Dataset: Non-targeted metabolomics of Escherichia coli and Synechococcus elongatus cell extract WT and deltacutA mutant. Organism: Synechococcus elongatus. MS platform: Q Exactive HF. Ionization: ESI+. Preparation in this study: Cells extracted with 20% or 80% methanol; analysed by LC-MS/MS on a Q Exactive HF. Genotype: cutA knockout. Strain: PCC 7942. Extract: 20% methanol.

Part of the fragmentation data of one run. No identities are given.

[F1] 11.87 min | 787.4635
```
	561.4485/100
	323.2179/19
	74.0972/13
	183.1624/8
```

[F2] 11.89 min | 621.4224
```
	74.0970/100
	183.1621/60
	217.1053/20
	185.1596/13
	147.1857/8
	303.3098/4
	177.9544/3
```

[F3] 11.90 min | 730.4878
```
	74.0970/100
	183.1622/87
	185.1591/17
	147.1852/13
	222.1816/7
	222.1618/7
	83.9879/6
	328.7341/6
	311.9794/6
	57.9461/5
	89.8876/5
```

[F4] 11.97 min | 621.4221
```
	74.0970/100
	183.1624/53
	147.1855/15
	303.3346/10
	185.1598/9
	208.7716/4
	208.7984/3
	152.1280/3
	258.8046/3
	67.9810/3
```

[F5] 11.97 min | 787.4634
```
	561.4484/100
	323.2198/20
	74.0971/16
	303.3318/10
	464.6534/6
	779.9448/6
	80.1128/6
	96.9058/5
```

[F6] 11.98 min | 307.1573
```
	229.0016/100
	214.9859/44
	213.0062/33
	197.0114/27
	257.0326/26
	247.0119/20
	198.9907/19
	241.0363/16
	225.0425/15
	232.9964/14
	218.7914/14
	307.1569/13
	239.0579/8
	80.9482/8
	210.9908/7
	275.0415/7
	255.0530/7
	196.9748/6
	303.3230/6
	126.0674/5
	93.8919/5
	133.0886/4
```

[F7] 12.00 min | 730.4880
```
	74.0970/100
	183.1622/97
	185.1591/15
	147.1854/14
	220.2646/12
	292.2289/5
	398.4353/4
	167.9657/4
```

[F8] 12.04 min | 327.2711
```
	95.0162/100
	77.0058/38
	327.2703/16
	81.0701/6
	113.0262/6
	318.1406/5
	118.0317/5
```

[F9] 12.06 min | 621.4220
```
	74.0970/100
	183.1623/48
	303.3195/13
	147.1852/10
	185.1588/9
	455.9750/5
	428.4360/4
	460.6696/4
```

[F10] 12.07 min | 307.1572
```
	229.0012/100
	214.9859/56
	213.0066/40
	197.0113/27
	257.0331/19
	198.9909/18
	247.0120/18
	218.0091/16
	241.0379/14
	225.0424/14
	232.9969/13
	307.1569/12
	217.9835/11
	255.0533/10
	239.0594/9
	210.9919/9
	303.3233/8
	230.9790/7
	212.9706/6
	194.9975/5
	132.0567/4
```

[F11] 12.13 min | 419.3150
```
	149.0234/100
	71.0861/100
	85.1017/49
	57.0704/46
	167.0329/6
	367.0067/5
	173.9642/5
	122.8499/4
	81.8979/4
```

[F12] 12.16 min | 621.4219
```
	74.0970/100
	183.1622/50
	218.0029/13
	185.1590/12
	147.1857/10
	303.3280/4
	342.6658/3
	88.9413/3
	93.8962/2
	306.3775/2
```

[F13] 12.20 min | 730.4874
```
	74.0970/100
	183.1620/93
	185.1585/20
	147.1855/13
	218.1730/12
	292.2298/5
	472.7927/3
	419.8173/3
	303.3092/3
	57.0702/3
```

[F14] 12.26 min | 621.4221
```
	74.0970/100
	183.1621/52
	185.1592/11
	218.8048/11
	147.1853/10
	303.3270/4
	334.8745/3
	158.0536/3
	367.8398/3
	394.7985/3
	259.7085/3
```

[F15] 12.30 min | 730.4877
```
	74.0970/100
	183.1623/97
	147.1855/18
	185.1592/16
	303.3482/10
	303.3066/9
	292.2289/5
	506.3862/4
	229.1639/4
	520.9916/4
	161.8662/4
	620.2819/4
	630.8162/4
	118.9371/4
	231.0763/3
```

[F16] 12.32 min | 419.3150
```
	149.0234/100
	71.0861/100
	85.1017/58
	57.0706/52
	303.3299/14
	149.1723/5
	251.1564/4
	141.1300/4
```

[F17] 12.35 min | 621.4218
```
	74.0970/100
	183.1622/54
	185.1582/12
	147.1855/11
	342.3855/2
	103.8544/2
	110.9085/2
```

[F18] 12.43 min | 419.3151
```
	71.0861/100
	149.0234/90
	57.0705/50
	85.1017/45
	216.8447/31
	303.3199/9
	414.2161/5
	244.1870/5
	69.0556/4
	331.3934/4
```

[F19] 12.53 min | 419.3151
```
	149.0234/100
	71.0861/96
	57.0705/54
	85.1017/53
	303.3206/8
	290.9191/5
	177.0889/5
	52.8945/4
	66.8818/4
	115.0370/4
	65.9103/4
```

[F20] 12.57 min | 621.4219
```
	74.0969/100
	183.1624/48
	147.1857/11
	185.1586/10
	303.3435/3
	58.9822/2
```

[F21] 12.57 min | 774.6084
```
	74.0970/100
	216.7724/21
	57.0705/13
	303.3321/7
	154.0504/3
	385.7025/3
	153.0688/2
```

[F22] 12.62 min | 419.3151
```
	71.0861/100
	149.0232/97
	85.1016/50
	57.0705/43
	217.2546/22
	303.3270/6
	237.2307/4
	250.1582/4
	293.9863/4
	78.9153/4
	268.2483/4
```

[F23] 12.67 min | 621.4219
```
	74.0969/100
	183.1622/58
	185.1595/15
	147.1853/11
	303.3364/7
	555.4901/3
	62.9408/2
	63.0405/2
```

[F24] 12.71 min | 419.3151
```
	149.0232/100
	71.0861/88
	57.0705/46
	85.1016/44
	167.0337/4
	68.0949/3
```

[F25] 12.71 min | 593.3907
```
	533.2537/100
	74.0968/43
	460.2251/31
	183.1621/26
	461.2350/22
	505.2240/20
	565.2821/13
	65.9180/9
	303.3380/9
	433.2357/9
	185.1583/7
	459.2199/6
	270.2692/6
	109.8457/5
	53.0804/5
```

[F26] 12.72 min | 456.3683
```
	171.0138/100
	197.0655/34
	153.0030/20
	155.0193/15
	179.0550/6
	295.3616/6
	365.2943/6
```

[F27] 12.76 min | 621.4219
```
	74.0970/100
	183.1621/46
	185.1592/13
	147.1854/10
	303.3123/8
	134.9392/4
	160.9887/3
	57.0704/3
	345.2039/3
```

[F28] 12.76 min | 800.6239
```
	74.0969/100
	303.3232/15
	57.0704/13
	66.0893/6
	245.0431/6
	85.0956/4
```

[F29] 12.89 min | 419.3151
```
	149.0233/100
	71.0861/89
	57.0706/45
	85.1017/40
	217.0943/25
	303.3142/5
	360.7351/4
	366.9179/3
	114.0076/3
	169.8418/3
	95.9249/3
	53.9802/3
```

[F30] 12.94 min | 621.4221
```
	74.0969/100
	183.1622/60
	217.1550/22
	185.1594/14
	147.1854/9
	303.3304/7
	226.2134/4
	506.7294/4
	356.6593/4
	535.8633/4
	425.3694/4
	393.4106/4
	71.0219/4
	614.9319/3
```

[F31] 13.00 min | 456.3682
```
	171.0137/100
	197.0659/33
	155.0192/23
	153.0033/17
	303.3399/12
	303.3047/7
	433.3448/6
	72.0989/5
	56.9218/5
```

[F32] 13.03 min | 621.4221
```
	74.0970/100
	183.1623/49
	216.9878/18
	185.1588/16
	303.3302/9
	216.9620/8
	147.1853/8
	560.9825/5
	355.9311/4
	415.4736/4
	259.9653/4
	237.1322/4
```

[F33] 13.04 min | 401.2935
```
	74.0969/100
	183.1623/11
	218.1893/10
	147.1855/3
	57.0705/3
	303.3244/3
	362.6854/2
	52.0567/2
	166.9836/2
```

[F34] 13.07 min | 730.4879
```
	74.0970/100
	183.1622/89
	303.3198/14
	147.1847/13
	185.1588/12
	292.2273/8
	625.8593/6
	139.8335/5
	177.1413/5
	61.8880/4
```

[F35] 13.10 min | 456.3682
```
	171.0139/100
	153.0035/19
	155.0194/19
	197.0657/18
	303.3282/15
	170.1877/6
	65.9326/6
```

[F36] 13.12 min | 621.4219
```
	74.0969/100
	183.1619/60
	185.1593/11
	147.1852/8
	489.4182/6
	501.0518/5
	414.2960/5
	239.3029/5
	84.0965/4
	79.1016/4
```

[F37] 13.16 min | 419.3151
```
	149.0234/100
	71.0861/95
	57.0705/48
	85.1015/42
	303.3220/10
	412.2273/4
	134.0093/4
	108.8815/4
	121.9760/4
```

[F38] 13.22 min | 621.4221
```
	74.0969/100
	183.1622/45
	185.1590/10
	147.1851/8
	166.9706/4
	506.5737/4
	268.3142/3
	87.0812/3
	280.8556/3
```

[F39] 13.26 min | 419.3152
```
	149.0233/100
	71.0861/81
	57.0705/52
	85.1017/46
	303.3294/11
	75.0704/5
```

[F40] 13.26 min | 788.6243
```
	74.0970/100
	57.0706/14
	562.4501/12
	353.2678/3
	424.6918/3
	78.0613/3
```
